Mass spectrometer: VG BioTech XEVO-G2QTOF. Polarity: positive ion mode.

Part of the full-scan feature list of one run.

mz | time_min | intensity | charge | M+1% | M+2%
173.570 | 2.01 | 4.0e2 | - | - | -
171.993 | 2.01 | 3.7e2 | - | - | -
302.084 | 2.01 | 3.6e2 | - | - | -
204.084 | 2.01 | 6.7e2 | - | - | -
355.103 | 2.01 | 6.7e2 | - | - | -
128.950 | 2.02 | 4.6e2 | - | - | -
211.061 | 2.02 | 6.7e2 | 1 | 14 | -
468.152 | 2.03 | 6.5e2 | - | - | -
476.140 | 2.03 | 4.4e2 | - | - | -
204.088 | 2.03 | 5.1e2 | - | - | -
182.984 | 2.03 | 3.6e2 | - | - | -
306.101 | 2.03 | 5.5e2 | - | - | -
480.236 | 2.03 | 5.1e2 | - | - | -
318.044 | 2.04 | 3.6e2 | - | - | -
355.097 | 2.04 | 4.2e2 | - | - | -
240.162 | 2.04 | 3.7e2 | - | - | -
253.123 | 2.04 | 3.5e2 | - | - | -
480.250 | 2.04 | 9.1e2 | - | - | -
353.135 | 2.04 | 4.3e2 | - | - | -
355.105 | 2.05 | 4.8e2 | 1 | 33 | -
209.092 | 2.05 | 4.3e2 | - | - | -
145.049 | 2.05 | 7.2e2 | - | - | -
351.109 | 2.05 | 4.3e2 | - | - | -
474.109 | 2.05 | 4.0e2 | - | - | -
432.225 | 2.06 | 9.3e2 | - | - | -
172.062 | 2.06 | 5.3e2 | - | - | -
319.046 | 2.06 | 4.9e2 | - | - | -
169.105 | 2.06 | 6.5e2 | - | - | -
327.122 | 2.06 | 3.6e2 | - | - | -
172.058 | 2.06 | 4.9e2 | - | - | -
258.096 | 2.06 | 4.3e2 | - | - | -
229.107 | 2.07 | 4.9e2 | - | - | -
127.039 | 2.07 | 6.1e2 | - | - | -
400.143 | 2.07 | 4.4e2 | 1 | 29 | -
221.090 | 2.07 | 3.6e2 | - | - | -
169.974 | 2.07 | 3.6e2 | - | - | -
240.160 | 2.08 | 1.0e3 | - | - | -
182.984 | 2.08 | 4.0e2 | - | - | -
181.049 | 2.08 | 4.5e2 | - | - | -
318.040 | 2.08 | 6.3e2 | - | - | -
127.042 | 2.08 | 4.3e2 | - | - | -
158.089 | 2.08 | 4.0e2 | - | - | -
327.116 | 2.08 | 4.1e2 | - | - | -
172.579 | 2.09 | 7.2e2 | - | - | -
327.125 | 2.09 | 5.2e2 | - | - | -
141.957 | 2.09 | 4.7e2 | - | - | -
158.086 | 2.09 | 3.9e2 | - | - | -
182.118 | 2.11 | 7.7e2 | - | - | -
209.045 | 2.11 | 5.0e2 | - | - | -
605.239 | 2.12 | 9.8e2 | - | - | -
606.233 | 2.12 | 5.2e2 | - | - | -
186.955 | 2.12 | 3.9e2 | - | - | -
467.051 | 2.13 | 5.7e2 | 1 | 40 | -
190.053 | 2.13 | 4.2e2 | - | - | -
311.128 | 2.13 | 7.6e2 | - | - | -
606.242 | 2.13 | 6.2e2 | - | - | -
190.051 | 2.13 | 4.6e2 | - | - | -
293.114 | 2.13 | 8.2e2 | 1 | 19 | -
293.117 | 2.13 | 1.0e3 | 1 | 15 | -
150.073 | 2.14 | 4.5e2 | - | - | -
411.066 | 2.14 | 1.0e3 | - | - | -
345.144 | 2.14 | 7.3e2 | - | - | -
313.096 | 2.14 | 4.8e2 | - | - | -
144.103 | 2.15 | 4.1e2 | - | - | -
152.071 | 2.15 | 5.6e2 | - | - | -
190.110 | 2.15 | 5.5e2 | - | - | -
190.106 | 2.16 | 6.0e2 | - | - | -
157.052 | 2.16 | 4.2e2 | - | - | -
144.100 | 2.16 | 3.9e2 | - | - | -
798.139 | 2.16 | 3.7e2 | - | - | -
313.094 | 2.16 | 7.1e2 | 1 | 13 | -
137.022 | 2.16 | 3.8e2 | - | - | -
147.068 | 2.16 | 3.8e2 | - | - | -
130.964 | 2.16 | 3.6e2 | - | - | -
371.098 | 2.17 | 8.5e2 | - | - | -
181.051 | 2.17 | 7.0e2 | - | - | -
197.043 | 2.17 | 5.5e2 | - | - | -
467.051 | 2.17 | 1.1e3 | 1 | 27 | -
139.039 | 2.17 | 6.6e2 | - | - | -
488.181 | 2.17 | 5.6e2 | - | - | -
409.052 | 2.17 | 4.5e2 | - | - | -
606.233 | 2.17 | 4.1e2 | - | - | -
121.086 | 2.17 | 4.1e2 | - | - | -
182.981 | 2.17 | 3.6e2 | - | - | -
197.045 | 2.17 | 4.4e2 | - | - | -
337.096 | 2.18 | 7.9e2 | - | - | -
147.064 | 2.18 | 6.0e2 | - | - | -
388.124 | 2.18 | 3.7e2 | - | - | -
313.089 | 2.18 | 6.3e2 | - | - | -
194.072 | 2.18 | 3.8e2 | - | - | -
426.025 | 2.18 | 7.0e2 | - | - | -
345.177 | 2.18 | 5.5e2 | - | - | -
157.049 | 2.19 | 8.2e2 | - | - | -
259.127 | 2.19 | 5.4e2 | - | - | -
156.103 | 2.19 | 4.1e2 | - | - | -
186.956 | 2.19 | 3.6e2 | - | - | -
373.111 | 2.19 | 9.6e2 | - | - | -
224.163 | 2.19 | 8.2e2 | - | - | -
129.054 | 2.19 | 5.7e2 | - | - | -
488.175 | 2.19 | 5.1e2 | - | - | -
345.184 | 2.20 | 8.1e2 | 1 | 27 | -
371.092 | 2.20 | 5.6e2 | - | - | -
426.018 | 2.20 | 3.8e2 | - | - | -
224.166 | 2.20 | 1.0e3 | - | - | -
202.951 | 2.20 | 3.7e2 | - | - | -
400.147 | 2.21 | 1.0e3 | 1 | 23 | -
353.079 | 2.21 | 4.1e2 | - | - | -
234.113 | 2.21 | 7.5e2 | - | - | -
141.959 | 2.21 | 4.5e2 | - | - | -
202.954 | 2.21 | 3.7e2 | - | - | -
224.164 | 2.22 | 8.1e2 | - | - | -
253.145 | 2.22 | 3.7e2 | - | - | -
249.124 | 2.23 | 3.8e2 | - | - | -
345.189 | 2.23 | 3.8e2 | - | - | -
427.207 | 2.23 | 9.9e2 | - | - | -
373.115 | 2.23 | 9.4e2 | - | - | -
164.585 | 2.23 | 4.7e2 | - | - | -
411.060 | 2.24 | 5.1e2 | - | - | -
175.062 | 2.24 | 3.9e2 | - | - | -
305.075 | 2.24 | 3.7e2 | - | - | -
327.109 | 2.24 | 5.9e2 | - | - | -
337.092 | 2.25 | 7.5e2 | 1 | 27 | -
147.065 | 2.25 | 6.7e2 | - | - | -
261.088 | 2.25 | 6.2e2 | - | - | -
467.054 | 2.25 | 4.5e2 | - | - | -
149.022 | 2.25 | 4.4e2 | - | - | -
194.075 | 2.25 | 4.3e2 | - | - | -
181.050 | 2.25 | 6.2e2 | - | - | -
411.068 | 2.25 | 5.3e2 | - | - | -
458.159 | 2.25 | 4.2e2 | - | - | -
167.070 | 2.25 | 6.7e2 | - | - | -
153.055 | 2.26 | 5.0e2 | - | - | -
182.985 | 2.26 | 3.8e2 | - | - | -
305.078 | 2.26 | 4.4e2 | - | - | -
138.054 | 2.26 | 3.6e2 | - | - | -
209.092 | 2.26 | 4.8e2 | - | - | -
305.074 | 2.26 | 3.8e2 | - | - | -
202.950 | 2.27 | 3.8e2 | - | - | -
361.142 | 2.27 | 7.0e2 | - | - | -
192.065 | 2.27 | 4.7e2 | - | - | -
149.026 | 2.27 | 3.6e2 | - | - | -
356.108 | 2.27 | 5.5e2 | - | - | -
157.079 | 2.28 | 3.7e2 | - | - | -
141.958 | 2.29 | 4.5e2 | - | - | -
181.047 | 2.29 | 3.5e2 | - | - | -
427.211 | 2.29 | 4.8e2 | - | - | -
169.977 | 2.30 | 4.4e2 | - | - | -
427.202 | 2.30 | 4.1e2 | - | - | -
137.059 | 2.30 | 6.6e2 | - | - | -
165.054 | 2.30 | 5.4e2 | - | - | -
186.955 | 2.31 | 4.6e2 | - | - | -
271.068 | 2.31 | 4.7e2 | - | - | -
290.085 | 2.32 | 8.0e2 | - | - | -
198.084 | 2.32 | 3.9e2 | - | - | -
305.072 | 2.32 | 3.7e2 | - | - | -
283.161 | 2.32 | 3.7e2 | - | - | -
158.068 | 2.32 | 8.9e2 | - | - | -
138.054 | 2.32 | 3.8e2 | - | - | -
128.950 | 2.33 | 4.9e2 | - | - | -
271.068 | 2.33 | 5.1e2 | - | - | -
290.087 | 2.34 | 7.7e2 | - | - | -
221.095 | 2.34 | 4.8e2 | - | - | -
227.100 | 2.34 | 4.1e2 | - | - | -
251.135 | 2.34 | 4.0e2 | - | - | -
245.094 | 2.34 | 7.9e2 | - | - | -
271.074 | 2.34 | 5.3e2 | - | - | -
210.112 | 2.34 | 4.6e2 | - | - | -
169.977 | 2.34 | 4.0e2 | - | - | -
221.091 | 2.35 | 5.9e2 | - | - | -
164.069 | 2.35 | 3.8e2 | - | - | -
356.157 | 2.35 | 4.6e2 | - | - | -
221.094 | 2.36 | 5.8e2 | - | - | -
227.109 | 2.36 | 3.6e2 | - | - | -
483.196 | 2.36 | 9.3e2 | - | - | -
251.143 | 2.36 | 4.7e2 | 1 | 27 | -
182.984 | 2.36 | 4.6e2 | - | - | -
182.081 | 2.36 | 9.7e2 | - | - | -
157.076 | 2.36 | 3.8e2 | - | - | -
356.152 | 2.36 | 3.7e2 | - | - | -
227.101 | 2.37 | 7.5e2 | - | - | -
321.141 | 2.37 | 3.5e2 | - | - | -
321.145 | 2.37 | 4.7e2 | - | - | -
171.992 | 2.37 | 3.8e2 | - | - | -
341.079 | 2.37 | 5.1e2 | - | - | -
385.115 | 2.37 | 7.9e2 | - | - | -
164.071 | 2.38 | 4.0e2 | - | - | -
197.081 | 2.38 | 5.1e2 | - | - | -
163.040 | 2.38 | 4.5e2 | - | - | -
308.088 | 2.38 | 3.9e2 | - | - | -
355.095 | 2.38 | 3.6e2 | - | - | -
385.112 | 2.39 | 1.0e3 | 1 | 26 | -
320.168 | 2.39 | 5.2e2 | - | - | -
158.117 | 2.39 | 7.5e2 | - | - | -
175.060 | 2.39 | 4.3e2 | - | - | -
139.038 | 2.39 | 9.2e2 | - | - | -
355.105 | 2.39 | 5.3e2 | - | - | -
619.250 | 2.40 | 5.1e2 | - | - | -
202.106 | 2.40 | 6.3e2 | - | - | -
221.122 | 2.40 | 6.6e2 | - | - | -
169.050 | 2.40 | 4.6e2 | - | - | -
